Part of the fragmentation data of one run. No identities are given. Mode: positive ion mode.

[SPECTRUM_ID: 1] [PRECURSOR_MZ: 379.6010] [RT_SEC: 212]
|mz|norm. int.|
|:---|:---|
|106.0648|47|
|114.0354|239|
|115.0501|227|
|118.0648|49|
|120.0106|120|
|122.0264|60|
|132.0444|162|
|143.0812|999|
|144.0849|61|
|146.0575|48|
|151.9824|133|
|160.0421|321|
|161.0710|49|
|173.0702|110|
|177.9987|50|
|201.0662|81|
|207.0753|46|
|213.0638|66|
|241.0332|94|
|259.0695|62|
|274.0641|119|
|336.0659|51|
$$$$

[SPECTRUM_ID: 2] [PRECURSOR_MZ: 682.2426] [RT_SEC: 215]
|mz|norm. int.|
|:---|:---|
|120.0800|999|
|129.1021|153|
|169.0589|207|
|175.1091|270|
|184.0737|96|
|187.0712|191|
|214.1198|134|
|228.0995|102|
|238.0837|252|
|240.1354|158|
|253.1232|137|
|295.1020|238|
|313.1075|142|
|341.1149|112|
|442.1550|109|
|482.6520|116|
|614.2036|124|
|622.0215|134|
|629.7148|101|
|638.7188|136|
|649.2031|110|
|682.2452|593|
$$$$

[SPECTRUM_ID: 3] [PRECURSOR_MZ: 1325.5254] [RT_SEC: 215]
|mz|norm. int.|
|:---|:---|
|230.0779|221|
|244.0918|172|
|373.1374|296|
|382.1708|229|
|497.2012|420|
|594.2219|223|
|611.2489|360|
|612.2422|222|
|695.2663|181|
|723.2668|265|
|740.2817|999|
|741.2825|467|
|852.2986|343|
|869.3258|339|
|870.3265|296|
|909.3336|388|
|910.3312|225|
|926.3501|462|
|927.3402|283|
|1028.4089|186|
|1073.4226|514|
|1074.4199|311|
$$$$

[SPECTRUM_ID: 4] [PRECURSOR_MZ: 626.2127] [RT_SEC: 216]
|mz|norm. int.|
|:---|:---|
|106.0649|155|
|160.0391|57|
|173.0712|47|
|189.0539|186|
|200.0388|56|
|201.0650|111|
|248.1381|59|
|259.0686|77|
|264.0846|68|
|274.1442|471|
|275.1493|131|
|307.0925|49|
|333.0908|156|
|394.9764|50|
|478.9984|73|
|540.0056|72|
|541.0068|197|
|542.0128|56|
|559.0177|64|
|622.0230|86|
|623.0327|999|
|624.0327|553|
$$$$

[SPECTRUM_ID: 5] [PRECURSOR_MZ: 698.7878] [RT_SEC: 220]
|mz|norm. int.|
|:---|:---|
|120.0800|999|
|121.0832|108|
|159.0764|84|
|169.0602|60|
|177.0867|768|
|178.0891|70|
|207.1104|124|
|230.0748|113|
|235.1070|257|
|240.1351|204|
|244.0938|64|
|268.1292|115|
|306.1470|64|
|324.1534|106|
|337.1491|137|
|344.1158|56|
|382.1718|129|
|430.1562|65|
|497.1987|171|
|549.1996|58|
|594.2086|60|
|611.2382|84|
$$$$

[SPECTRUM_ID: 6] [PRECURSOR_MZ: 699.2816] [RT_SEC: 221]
|mz|norm. int.|
|:---|:---|
|120.0797|595|
|132.0427|102|
|143.0814|999|
|160.0416|692|
|161.0441|74|
|177.0862|373|
|201.0632|145|
|207.1110|109|
|235.1071|133|
|240.1347|127|
|259.0707|180|
|274.1187|135|
|306.1426|80|
|333.0896|864|
|334.0919|150|
|337.1518|77|
|350.1159|100|
|376.0943|385|
|377.0951|82|
|383.1552|79|
|538.1483|231|
|539.1499|80|
$$$$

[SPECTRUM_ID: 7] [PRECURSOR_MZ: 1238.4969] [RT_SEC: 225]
|mz|norm. int.|
|:---|:---|
|244.0920|101|
|373.1349|112|
|382.1709|167|
|497.1987|312|
|594.2164|114|
|611.2429|327|
|612.2387|150|
|723.2637|161|
|740.2850|999|
|741.2844|420|
|742.2931|138|
|852.3027|238|
|869.3282|398|
|870.3270|175|
|909.3242|218|
|910.3268|101|
|926.3500|388|
|927.3496|192|
|1045.4259|93|
|1073.4186|304|
|1074.4187|185|
|1238.5001|90|
$$$$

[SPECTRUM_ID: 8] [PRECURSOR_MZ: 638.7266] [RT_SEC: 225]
|mz|norm. int.|
|:---|:---|
|120.0804|999|
|121.0830|99|
|166.0867|187|
|184.0724|79|
|240.1330|94|
|311.0987|69|
|325.0990|90|
|337.1483|74|
|437.1447|100|
|440.1412|97|
|454.1397|86|
|482.6509|143|
|483.1475|74|
|491.6584|124|
|492.1626|72|
|542.1840|75|
|552.1749|71|
|556.6761|64|
|565.1906|253|
|565.6937|119|
|616.1571|94|
|638.7255|561|
$$$$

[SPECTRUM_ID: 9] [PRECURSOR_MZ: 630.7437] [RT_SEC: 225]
|mz|norm. int.|
|:---|:---|
|120.0799|999|
|121.0833|171|
|166.0853|437|
|167.0905|47|
|177.1033|67|
|184.0738|46|
|240.1372|92|
|244.0920|42|
|255.1111|111|
|259.0918|40|
|283.1085|49|
|298.1020|51|
|301.1178|91|
|313.1533|59|
|337.1527|62|
|382.1660|60|
|392.1633|59|
|447.1946|54|
|497.1965|51|
|519.1839|60|
|571.2136|51|
$$$$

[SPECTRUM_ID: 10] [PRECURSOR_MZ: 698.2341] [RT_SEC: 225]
|mz|norm. int.|
|:---|:---|
|114.0388|52|
|120.0810|107|
|132.0458|69|
|143.0820|999|
|160.0426|542|
|177.0880|65|
|201.0673|139|
|213.0646|60|
|217.0647|64|
|241.0600|67|
|255.1142|50|
|259.0696|128|
|274.1164|60|
|287.0840|63|
|289.1007|74|
|305.0911|56|
|333.0893|492|
|334.0943|105|
|350.1129|59|
|376.0953|326|
|377.0990|75|
|538.1522|153|
$$$$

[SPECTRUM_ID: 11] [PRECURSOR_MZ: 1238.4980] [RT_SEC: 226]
|mz|norm. int.|
|:---|:---|
|244.0940|205|
|316.1165|150|
|373.1359|167|
|382.1689|259|
|430.1609|172|
|497.2000|364|
|498.1940|191|
|594.2178|154|
|611.2471|320|
|612.2318|342|
|723.2580|266|
|740.2855|999|
|741.2778|797|
|742.2821|263|
|852.3052|249|
|869.3240|319|
|870.3132|266|
|909.3241|290|
|926.3517|360|
|927.3386|364|
|1073.4159|262|
|1074.4126|224|
$$$$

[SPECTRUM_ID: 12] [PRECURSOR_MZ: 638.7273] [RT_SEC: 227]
|mz|norm. int.|
|:---|:---|
|103.0553|75|
|120.0809|999|
|121.0823|122|
|143.0799|95|
|160.0428|147|
|166.0864|155|
|184.0744|166|
|201.0607|80|
|240.1354|209|
|268.1303|93|
|298.1064|70|
|301.1214|104|
|323.1045|74|
|333.0909|154|
|337.1493|97|
|438.1196|86|
|552.1743|107|
|565.1985|141|
|565.6843|91|
|630.2200|83|
|630.7065|80|
|638.7325|258|
$$$$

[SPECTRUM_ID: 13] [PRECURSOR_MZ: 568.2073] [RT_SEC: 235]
|mz|norm. int.|
|:---|:---|
|99.0890|213|
|106.0654|999|
|107.0660|127|
|160.0431|362|
|178.0845|281|
|184.0708|356|
|189.0708|152|
|200.0385|169|
|201.0657|213|
|206.0779|154|
|217.0654|135|
|223.1073|137|
|248.1393|164|
|259.0719|368|
|324.1411|145|
|333.0887|584|
|334.1022|126|
|335.0874|117|
|382.1415|110|
|391.2445|170|
|565.3177|966|
|566.3234|691|
$$$$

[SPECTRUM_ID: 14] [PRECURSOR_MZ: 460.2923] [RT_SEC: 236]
|mz|norm. int.|
|:---|:---|
|89.0599|59|
|112.0760|51|
|133.0773|56|
|137.0589|173|
|147.0498|70|
|147.1125|63|
|161.0659|40|
|163.0785|62|
|171.0444|91|
|184.0755|49|
|203.0690|999|
|207.0945|123|
|217.0853|55|
|223.1112|45|
|288.1594|521|
|299.1334|47|
|342.1457|41|
$$$$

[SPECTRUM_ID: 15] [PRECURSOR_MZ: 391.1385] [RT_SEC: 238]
|mz|norm. int.|
|:---|:---|
|154.0786|47|
|170.0713|119|
|185.0950|999|
|186.0982|107|
$$$$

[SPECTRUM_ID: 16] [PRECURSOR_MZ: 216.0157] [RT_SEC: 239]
|mz|norm. int.|
|:---|:---|
|121.0424|48|
|127.0530|63|
|128.0621|312|
|129.0667|91|
|137.0165|439|
|138.0210|78|
|142.0778|56|
|143.0872|151|
|152.0625|313|
|153.0728|183|
|155.0599|70|
|165.0115|509|
|166.0197|999|
|167.0245|59|
|168.0159|137|
|169.0605|78|
|170.0744|52|
|171.0803|604|
|172.0845|113|
|182.0757|49|
|216.0164|262|
$$$$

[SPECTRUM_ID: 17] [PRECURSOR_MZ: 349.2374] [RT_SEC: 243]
|mz|norm. int.|
|:---|:---|
|136.0783|48|
|201.1026|67|
|210.0905|53|
|211.0940|53|
|212.0917|53|
|227.0839|41|
|227.1167|240|
|228.1208|40|
|229.1371|41|
|238.0841|41|
|240.0901|64|
|241.0937|81|
|242.1057|103|
|243.1120|95|
|253.0963|55|
|255.1116|999|
|256.1166|214|
|257.1227|50|
|269.1286|62|
|284.1155|61|
|297.1216|115|
$$$$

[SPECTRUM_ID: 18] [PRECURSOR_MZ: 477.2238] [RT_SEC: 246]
|mz|norm. int.|
|:---|:---|
|84.0783|117|
|86.0943|44|
|104.1070|59|
|115.0383|89|
|180.0790|171|
|180.0994|122|
|184.0742|371|
|188.0728|62|
|190.0650|103|
|198.1125|807|
|199.1153|95|
|206.0816|71|
|207.0908|760|
|208.0902|179|
|235.0970|999|
|236.1016|95|
|243.1118|74|
|247.1583|47|
|255.1120|71|
|283.1115|51|
|299.1354|84|
|417.2497|49|
$$$$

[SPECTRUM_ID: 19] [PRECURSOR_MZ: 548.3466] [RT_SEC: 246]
|mz|norm. int.|
|:---|:---|
|89.0608|59|
|106.0638|98|
|114.0359|74|
|132.0445|91|
|133.0883|74|
|143.0820|999|
|147.0452|73|
|160.0427|648|
|178.0815|61|
|184.0747|120|
|192.0458|83|
|201.0649|152|
|207.1045|76|
|213.0603|52|
|259.0723|174|
|305.0918|88|
|333.0862|223|
|362.1223|70|
|376.0630|54|
|376.0983|74|
|377.0926|55|
|408.1173|65|
$$$$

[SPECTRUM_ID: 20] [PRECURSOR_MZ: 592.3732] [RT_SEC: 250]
|mz|norm. int.|
|:---|:---|
|104.1063|47|
|184.0731|416|
|185.0753|47|
|343.1652|999|
|344.1717|589|
|345.1776|180|
|467.2385|76|
|468.2512|56|
|469.2582|66|
|470.2622|171|
|574.3090|69|
$$$$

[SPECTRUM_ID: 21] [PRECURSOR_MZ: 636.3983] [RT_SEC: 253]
|mz|norm. int.|
|:---|:---|
|100.0768|158|
|115.0784|90|
|119.0506|181|
|133.0871|210|
|145.0679|123|
|147.0473|160|
|160.0430|141|
|163.0797|111|
|177.1082|111|
|184.0732|464|
|184.1331|175|
|205.0965|117|
|207.0936|710|
|208.0944|93|
|212.1275|87|
|217.0481|93|
|235.0975|999|
|252.1218|160|
|259.0715|144|
|264.0831|96|
|333.0877|108|
|333.1385|103|
$$$$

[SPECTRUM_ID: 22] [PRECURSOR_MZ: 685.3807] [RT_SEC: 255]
|mz|norm. int.|
|:---|:---|
|685.3808|999|
$$$$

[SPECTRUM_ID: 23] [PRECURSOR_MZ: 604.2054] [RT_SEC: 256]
|mz|norm. int.|
|:---|:---|
|165.0636|55|
|184.0733|78|
|197.0926|50|
|223.0681|178|
|326.1437|86|
|328.1254|290|
|356.1207|53|
|373.1479|232|
|374.1524|57|
|445.1685|315|
|446.1705|87|
|494.1994|161|
|526.2279|999|
|527.2293|257|
|528.2285|44|
|560.2150|59|
|604.2036|185|
$$$$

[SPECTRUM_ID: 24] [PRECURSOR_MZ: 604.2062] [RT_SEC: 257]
|mz|norm. int.|
|:---|:---|
|165.0620|124|
|184.0726|88|
|197.0889|68|
|223.0687|171|
|240.0946|49|
|245.0888|67|
|326.1472|120|
|327.1520|44|
|328.1259|309|
|329.1305|65|
|356.1166|66|
|373.1479|397|
|374.1512|68|
|445.1678|359|
|446.1703|95|
|486.1918|43|
|494.2014|189|
|495.2037|57|
|526.2271|999|
|527.2277|264|
|560.2148|59|
|604.2028|138|
$$$$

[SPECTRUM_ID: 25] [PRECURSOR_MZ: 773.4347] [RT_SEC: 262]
|mz|norm. int.|
|:---|:---|
|133.0981|49|
|160.0432|67|
|180.0859|47|
|192.0842|87|
|193.0792|51|
|195.1512|57|
|208.0955|90|
|209.0907|66|
|235.0980|54|
|261.1047|52|
|321.2609|41|
|339.2649|112|
|367.1250|41|
|369.1421|58|
|385.1284|86|
|386.2173|39|
|388.2255|53|
|412.2874|48|
|414.2960|80|
|431.2450|40|
|742.3151|47|
|773.4343|999|
$$$$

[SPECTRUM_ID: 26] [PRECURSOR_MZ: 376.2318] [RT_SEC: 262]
|mz|norm. int.|
|:---|:---|
|136.0747|41|
|148.0412|56|
|154.0825|41|
|166.0519|44|
|170.0729|144|
|184.0745|73|
|185.0968|999|
|186.0979|242|
|188.0886|57|
|190.0802|47|
|210.0597|43|
|229.0745|46|
|239.1166|41|
|240.0891|61|
|255.1096|88|
|295.1777|43|
|313.1318|41|
|325.1221|47|
|343.1586|71|
$$$$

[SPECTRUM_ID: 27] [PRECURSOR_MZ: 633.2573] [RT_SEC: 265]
|mz|norm. int.|
|:---|:---|
|109.0996|67|
|184.0726|68|
|207.0948|83|
|241.0979|153|
|253.1987|77|
|255.1151|157|
|269.1266|102|
|270.1112|203|
|271.1092|363|
|272.1101|74|
|273.1869|63|
|283.1084|165|
|289.1165|71|
|299.1402|72|
|315.1298|150|
|345.1440|999|
|346.1436|231|
|347.1296|133|
|383.2950|95|
|401.3036|597|
|402.3096|128|
|419.3173|94|
$$$$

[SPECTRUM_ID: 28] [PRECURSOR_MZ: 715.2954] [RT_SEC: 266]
|mz|norm. int.|
|:---|:---|
|337.1155|999|
|338.1182|192|
|369.1418|650|
|370.1457|135|
$$$$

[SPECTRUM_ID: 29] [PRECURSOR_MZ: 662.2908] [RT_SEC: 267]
|mz|norm. int.|
|:---|:---|
|255.1126|999|
|256.1155|173|
|283.1080|249|
|284.1105|48|
|315.1334|463|
|316.1359|91|
$$$$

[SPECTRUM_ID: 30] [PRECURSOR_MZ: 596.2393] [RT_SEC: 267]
|mz|norm. int.|
|:---|:---|
|106.0645|999|
|115.0863|90|
|159.0772|136|
|160.0424|207|
|172.0954|177|
|173.0726|125|
|178.0859|136|
|184.0738|383|
|192.0980|92|
|201.0677|300|
|201.0838|276|
|206.0812|136|
|215.1021|486|
|220.0982|78|
|223.1071|196|
|237.1234|77|
|259.0738|237|
|306.1436|112|
|320.1595|230|
|333.0902|670|
|334.0921|170|
|382.1414|119|
$$$$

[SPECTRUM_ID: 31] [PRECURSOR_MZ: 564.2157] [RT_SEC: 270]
|mz|norm. int.|
|:---|:---|
|114.0376|84|
|132.0461|185|
|143.0810|999|
|144.0855|46|
|160.0426|876|
|161.0465|81|
|173.0704|111|
|184.0725|342|
|192.1027|128|
|201.0645|197|
|213.0667|68|
|218.0269|76|
|220.0939|54|
|259.0721|156|
|263.0999|56|
|274.1183|56|
|287.0837|44|
|302.0963|58|
|333.0881|375|
|334.0933|56|
|376.0991|189|
|422.1439|66|
$$$$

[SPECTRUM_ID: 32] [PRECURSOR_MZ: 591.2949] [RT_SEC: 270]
|mz|norm. int.|
|:---|:---|
|104.1068|160|
|149.1366|48|
|184.0732|999|
|185.0755|59|
|192.0794|279|
|193.0847|53|
|195.0818|198|
|195.1476|115|
|207.0919|603|
|208.0951|54|
|210.0932|81|
|233.1084|81|
|235.0957|50|
|249.0977|101|
|250.1099|66|
|258.1084|60|
|261.0995|246|
|351.1240|61|
|369.1435|176|
|386.2262|104|
|533.2463|81|
|572.2960|65|
$$$$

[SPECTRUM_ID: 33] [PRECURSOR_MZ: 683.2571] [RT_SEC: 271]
|mz|norm. int.|
|:---|:---|
|172.0754|213|
|188.0687|300|
|190.0854|724|
|205.0972|407|
|216.1006|180|
|229.0935|188|
|231.1136|358|
|233.0930|183|
|271.1082|220|
|299.1032|305|
|315.0969|943|
|316.0988|186|
|317.1100|633|
|318.1145|178|
|333.1442|999|
|334.1484|324|
|443.1458|214|
|461.1543|522|
|511.1992|459|
|529.2064|350|
|547.2159|181|
|587.2120|176|
$$$$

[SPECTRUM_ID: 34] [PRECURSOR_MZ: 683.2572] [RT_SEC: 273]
|mz|norm. int.|
|:---|:---|
|148.0759|156|
|172.0743|171|
|187.0848|158|
|188.0684|231|
|190.0860|733|
|191.0860|181|
|199.0841|193|
|205.0965|233|
|207.1100|142|
|216.1000|165|
|229.0984|156|
|231.1115|233|
|233.0928|230|
|271.1085|210|
|315.0975|999|
|317.1140|616|
|333.1446|793|
|334.1469|190|
|443.1446|212|
|461.1548|528|
|511.1989|437|
|529.2099|196|
$$$$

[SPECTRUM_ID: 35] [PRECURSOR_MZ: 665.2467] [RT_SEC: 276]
|mz|norm. int.|
|:---|:---|
|162.0539|77|
|184.0744|92|
|187.0889|133|
|188.0710|524|
|189.0775|72|
|190.0828|110|
|205.0966|557|
|215.0834|74|
|232.0846|180|
|233.0914|610|
|234.0943|95|
|269.0891|87|
|291.0973|201|
|315.0985|999|
|315.1323|977|
|316.1021|198|
|316.1364|172|
|317.1037|80|
|333.1098|242|
|425.1353|97|
|443.1470|309|
|511.2008|75|
$$$$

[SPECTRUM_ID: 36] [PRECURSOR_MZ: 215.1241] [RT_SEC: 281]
|mz|norm. int.|
|:---|:---|
|165.0705|235|
|177.0580|44|
|190.0656|156|
|191.0706|99|
|192.0806|999|
|193.0831|168|
$$$$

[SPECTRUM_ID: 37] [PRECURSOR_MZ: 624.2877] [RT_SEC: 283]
|mz|norm. int.|
|:---|:---|
|393.9702|41|
|477.9889|60|
|540.0065|155|
|558.0182|58|
|622.0298|999|
$$$$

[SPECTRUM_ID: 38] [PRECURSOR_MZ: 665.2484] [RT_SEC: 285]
|mz|norm. int.|
|:---|:---|
|172.0709|185|
|188.0700|505|
|205.0972|222|
|233.0900|393|
|255.1146|152|
|283.1064|205|
|297.1215|156|
|299.1353|131|
|313.1555|176|
|315.0973|897|
|315.1357|999|
|316.1349|365|
|317.1150|150|
|339.1335|500|
|340.1406|270|
|425.1324|143|
|441.1678|194|
|443.1466|335|
|511.1970|272|
|512.1946|169|
|528.1965|126|
|529.2032|280|
$$$$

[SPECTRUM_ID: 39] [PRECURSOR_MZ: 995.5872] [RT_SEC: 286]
|mz|norm. int.|
|:---|:---|
|337.2516|169|
|338.2575|45|
|412.2847|999|
|413.2887|277|
|414.2965|160|
|430.2959|634|
|431.2995|184|
|432.3084|66|
|448.3057|252|
|449.3102|59|
|466.3171|330|
|467.3209|76|
$$$$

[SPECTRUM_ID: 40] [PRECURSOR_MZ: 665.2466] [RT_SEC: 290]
|mz|norm. int.|
|:---|:---|
|172.0760|323|
|188.0713|406|
|205.0979|463|
|229.0969|316|
|232.0834|155|
|233.0926|517|
|255.1132|201|
|315.0985|999|
|315.1324|902|
|316.1017|217|
|325.1162|158|
|333.1060|158|
|341.1149|191|
|425.1361|289|
|443.1434|726|
|444.1515|185|
|467.2102|247|
|493.1907|157|
|511.1977|866|
|512.2031|343|
|528.2047|311|
|529.2106|661|
$$$$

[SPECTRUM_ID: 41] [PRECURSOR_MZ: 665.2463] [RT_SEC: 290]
|mz|norm. int.|
|:---|:---|
|172.0762|188|
|188.0701|506|
|205.0968|293|
|215.0835|156|
|229.0968|272|
|233.0923|350|
|255.1134|125|
|315.0980|999|
|315.1322|839|
|316.1001|191|
|325.1172|152|
|333.1046|138|
|341.1168|134|
|425.1346|318|
|443.1462|580|
|444.1463|155|
|467.2064|225|
|511.1971|645|
|512.2006|193|
|528.2024|247|
|529.2097|440|
|530.2122|176|
$$$$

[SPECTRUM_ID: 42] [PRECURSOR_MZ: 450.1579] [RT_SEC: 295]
|mz|norm. int.|
|:---|:---|
|84.0799|52|
|106.0650|70|
|115.0494|104|
|128.0522|57|
|143.0815|999|
|144.0840|89|
|160.0434|54|
|168.1376|99|
|173.0712|45|
|177.0713|51|
|178.0826|46|
|180.0802|45|
|196.1329|44|
|201.0649|58|
|207.0913|234|
|208.0968|67|
|235.0990|139|
|236.1012|44|
|259.0722|49|
|261.1057|61|
|304.1133|101|
|333.0921|46|
$$$$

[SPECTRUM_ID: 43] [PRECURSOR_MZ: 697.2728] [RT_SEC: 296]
|mz|norm. int.|
|:---|:---|
|115.0392|162|
|172.0734|156|
|188.0692|182|
|190.0869|584|
|191.0827|190|
|199.0869|159|
|205.0970|215|
|231.1135|234|
|233.0936|213|
|271.1076|199|
|299.1043|169|
|315.1309|161|
|317.1137|486|
|329.1136|999|
|330.1179|290|
|333.1433|973|
|334.1478|174|
|457.1597|248|
|475.1705|436|
|493.1810|164|
|511.1944|299|
|529.2070|205|
$$$$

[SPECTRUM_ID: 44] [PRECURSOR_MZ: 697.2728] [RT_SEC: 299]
|mz|norm. int.|
|:---|:---|
|188.0705|292|
|190.0865|738|
|191.0834|201|
|205.0973|279|
|207.1130|182|
|216.0983|126|
|229.0970|151|
|231.1143|241|
|233.0917|200|
|271.1100|195|
|299.1045|186|
|317.1122|463|
|329.1130|999|
|330.1158|221|
|331.1281|157|
|333.1446|778|
|457.1634|153|
|475.1709|433|
|493.1812|112|
|511.1977|332|
|529.2090|162|
|601.2297|157|
$$$$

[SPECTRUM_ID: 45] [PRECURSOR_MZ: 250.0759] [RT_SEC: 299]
|mz|norm. int.|
|:---|:---|
|115.0573|112|
|141.0685|76|
|142.0757|54|
|143.0428|46|
|153.0686|202|
|154.0773|184|
|155.0817|113|
|158.0715|200|
|169.0645|107|
|170.0725|718|
|171.0748|192|
|175.0354|46|
|181.0515|47|
|185.0963|999|
|186.0988|207|
|217.0738|85|
|231.0874|84|
|245.1047|96|
$$$$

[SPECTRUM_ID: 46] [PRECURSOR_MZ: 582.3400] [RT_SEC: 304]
|mz|norm. int.|
|:---|:---|
|104.1071|157|
|124.9999|56|
|184.0732|999|
|185.0755|69|
|297.1225|197|
|298.1234|61|
|582.3444|145|
$$$$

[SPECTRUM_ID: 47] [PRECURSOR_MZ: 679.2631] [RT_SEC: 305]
|mz|norm. int.|
|:---|:---|
|115.0395|209|
|184.0738|76|
|188.0716|288|
|190.0849|88|
|205.0977|170|
|215.0819|60|
|233.0914|320|
|269.0897|98|
|297.0894|186|
|299.1077|55|
|299.1385|50|
|301.1223|55|
|305.1136|98|
|315.1354|743|
|316.1371|150|
|329.1148|999|
|330.1190|187|
|331.1299|76|
|333.1427|56|
|347.1234|100|
|457.1633|131|
|645.2554|63|
$$$$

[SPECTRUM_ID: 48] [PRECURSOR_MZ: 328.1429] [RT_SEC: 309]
|mz|norm. int.|
|:---|:---|
|105.0727|54|
|106.0682|60|
|185.0820|55|
|188.0809|60|
|197.0702|95|
|198.0753|55|
|199.1254|288|
|200.1017|65|
|208.1011|89|
|212.0936|200|
|215.1100|105|
|226.1093|86|
|227.1184|999|
|228.1186|84|
|239.0778|57|
|241.1068|62|
|241.1357|70|
|255.1110|425|
|256.1114|133|
|258.1361|61|
|269.1282|220|
|270.1329|105|
$$$$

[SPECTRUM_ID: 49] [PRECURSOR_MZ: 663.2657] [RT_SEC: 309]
|mz|norm. int.|
|:---|:---|
|188.0734|477|
|190.0880|435|
|205.0980|416|
|233.0934|370|
|255.1142|363|
|271.1105|335|
|283.1040|213|
|299.1028|355|
|299.1381|949|
|300.1420|238|
|301.1164|213|
|313.1223|258|
|313.1556|658|
|315.0996|552|
|315.1328|999|
|316.1410|292|
|331.1298|457|
|341.1143|228|
|441.1651|505|
|457.1615|213|
|459.1774|202|
|545.2424|227|
$$$$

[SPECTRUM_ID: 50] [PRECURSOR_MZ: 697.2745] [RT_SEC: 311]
|mz|norm. int.|
|:---|:---|
|115.0369|173|
|172.0752|210|
|184.0719|158|
|190.0856|241|
|191.0845|168|
|199.0226|292|
|271.1088|234|
|299.1055|161|
|299.1401|158|
|301.1206|181|
|315.1266|280|
|317.1111|241|
|329.1132|999|
|330.1186|282|
|331.1286|202|
|333.1440|716|
|341.1144|177|
|511.1974|712|
|529.2125|271|
|530.2076|167|
|547.2239|263|
|601.2197|167|
$$$$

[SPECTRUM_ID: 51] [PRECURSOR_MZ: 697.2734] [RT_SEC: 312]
|mz|norm. int.|
|:---|:---|
|115.0383|208|
|172.0765|136|
|190.0858|260|
|205.0973|130|
|231.1137|166|
|271.1103|125|
|299.1016|198|
|301.1176|208|
|317.1116|165|
|329.1141|999|
|330.1161|293|
|331.1254|179|
|333.1446|559|
|334.1454|130|
|341.1172|133|
|358.1385|144|
|359.1279|191|
|511.1979|493|
|512.2042|205|
|529.2078|406|
|547.2222|201|
|601.2318|194|
$$$$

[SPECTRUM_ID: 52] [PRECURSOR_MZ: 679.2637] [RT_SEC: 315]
|mz|norm. int.|
|:---|:---|
|115.0387|116|
|162.0547|46|
|184.0750|44|
|187.0856|70|
|188.0712|204|
|205.0988|169|
|232.0842|61|
|233.0924|199|
|269.0918|56|
|297.0866|128|
|301.1218|55|
|305.1145|94|
|313.1585|47|
|315.1332|502|
|316.1364|103|
|329.1130|999|
|330.1182|201|
|341.1211|52|
|347.1231|88|
|425.1321|60|
|457.1633|171|
|458.1695|49|
$$$$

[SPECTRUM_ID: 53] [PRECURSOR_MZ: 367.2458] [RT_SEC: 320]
|mz|norm. int.|
|:---|:---|
|91.0514|45|
|92.0509|47|
|105.0694|62|
|107.0893|70|
|108.0811|41|
|109.0647|71|
|131.0856|55|
|132.9978|42|
|148.1183|93|
|162.0547|42|
|163.0467|43|
|177.1214|84|
|184.0708|43|
|195.1174|43|
|201.0959|78|
|203.1771|42|
|226.1870|49|
|269.1020|55|
|308.2651|148|
|367.2446|999|
$$$$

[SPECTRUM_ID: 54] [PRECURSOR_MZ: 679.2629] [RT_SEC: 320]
|mz|norm. int.|
|:---|:---|
|115.0384|181|
|188.0710|342|
|205.0976|196|
|231.1122|91|
|233.0913|285|
|269.0938|81|
|271.1081|75|
|297.0897|156|
|305.1129|136|
|315.1337|661|
|316.1371|105|
|329.1124|999|
|330.1158|245|
|331.1267|111|
|341.1121|148|
|347.1210|91|
|373.1422|168|
|425.1329|167|
|457.1616|315|
|458.1642|102|
|511.1982|153|
|529.2083|118|
$$$$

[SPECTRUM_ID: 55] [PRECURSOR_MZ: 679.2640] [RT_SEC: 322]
|mz|norm. int.|
|:---|:---|
|115.0382|145|
|187.0870|101|
|188.0701|406|
|190.0854|107|
|205.0972|155|
|231.1128|113|
|233.0916|318|
|269.0951|119|
|297.0883|134|
|301.1563|184|
|315.0995|283|
|315.1337|566|
|329.1127|999|
|329.1494|730|
|330.1179|196|
|330.1528|139|
|341.1137|139|
|347.1259|118|
|373.1411|174|
|425.1333|101|
|457.1603|272|
|511.2007|161|
$$$$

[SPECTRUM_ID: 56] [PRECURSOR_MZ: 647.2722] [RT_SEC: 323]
|mz|norm. int.|
|:---|:---|
|190.0859|74|
|299.1392|999|
|300.1427|178|
|327.1343|64|
|331.1290|49|
|359.1601|107|
|413.1711|43|
|441.1666|119|
|443.1821|68|
$$$$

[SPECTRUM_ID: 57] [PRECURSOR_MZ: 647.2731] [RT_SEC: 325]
|mz|norm. int.|
|:---|:---|
|190.0865|61|
|255.1133|46|
|299.1392|999|
|300.1433|165|
|313.1552|118|
|326.1267|41|
|327.1338|65|
|331.1271|47|
|359.1588|75|
|413.1731|61|
|441.1645|113|
|443.1787|69|
$$$$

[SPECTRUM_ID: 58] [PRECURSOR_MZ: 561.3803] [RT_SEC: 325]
|mz|norm. int.|
|:---|:---|
|104.1083|118|
|141.0199|151|
|145.0998|41|
|147.1174|63|
|161.1327|43|
|175.1503|44|
|184.0732|999|
|185.0770|78|
|215.1782|44|
|257.2292|55|
|385.3477|95|
|499.2470|40|
$$$$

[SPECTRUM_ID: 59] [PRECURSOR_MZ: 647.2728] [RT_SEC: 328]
|mz|norm. int.|
|:---|:---|
|115.0391|42|
|190.0876|76|
|205.0980|46|
|255.1125|83|
|271.1448|49|
|299.1399|999|
|300.1415|163|
|301.1199|74|
|327.1363|88|
|441.1652|102|
|443.1806|101|
|647.2722|160|
$$$$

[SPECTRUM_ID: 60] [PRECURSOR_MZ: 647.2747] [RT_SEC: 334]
|mz|norm. int.|
|:---|:---|
|190.0847|74|
|205.0953|63|
|255.1103|88|
|285.1210|49|
|286.1288|51|
|299.1375|999|
|300.1410|184|
|301.1173|104|
|327.1325|87|
|329.1487|54|
|413.1691|45|
|441.1650|147|
|442.1696|42|
|443.1808|126|
|647.2733|380|
$$$$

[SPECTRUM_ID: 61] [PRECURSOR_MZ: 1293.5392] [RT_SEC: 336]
|mz|norm. int.|
|:---|:---|
|299.1401|219|
|300.1452|42|
|441.1644|41|
|443.1856|69|
|647.2731|999|
|648.2780|332|
|649.2796|80|
$$$$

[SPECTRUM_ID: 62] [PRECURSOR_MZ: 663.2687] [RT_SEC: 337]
|mz|norm. int.|
|:---|:---|
|115.0392|63|
|184.0756|86|
|188.0721|99|
|205.0979|65|
|231.1098|70|
|233.0927|87|
|255.1141|166|
|269.0916|84|
|297.1220|65|
|299.1394|999|
|300.1435|142|
|301.1173|88|
|313.1539|209|
|314.1620|53|
|315.0983|89|
|315.1371|141|
|316.1002|53|
|329.1162|189|
|329.1476|180|
|347.1244|61|
|448.3214|103|
|513.2142|56|
$$$$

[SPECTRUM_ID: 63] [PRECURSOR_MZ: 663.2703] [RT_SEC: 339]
|mz|norm. int.|
|:---|:---|
|162.0541|75|
|184.0746|94|
|188.0692|98|
|190.0869|64|
|205.0967|96|
|255.1134|150|
|271.1092|88|
|283.1093|74|
|284.1143|72|
|299.1411|999|
|300.1418|187|
|301.1193|99|
|313.1191|148|
|313.1554|168|
|315.1004|122|
|315.1341|99|
|329.1157|144|
|329.1501|203|
|330.1139|60|
|330.1546|80|
|331.1294|73|
|459.2100|62|
$$$$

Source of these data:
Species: Homo sapiens
Mass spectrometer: maXis
Study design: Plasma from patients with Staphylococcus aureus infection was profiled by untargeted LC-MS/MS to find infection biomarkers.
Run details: material: plasma
Data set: S aureus infection biomarkers
Tags: GNPS, Metabolomics, plasma, human
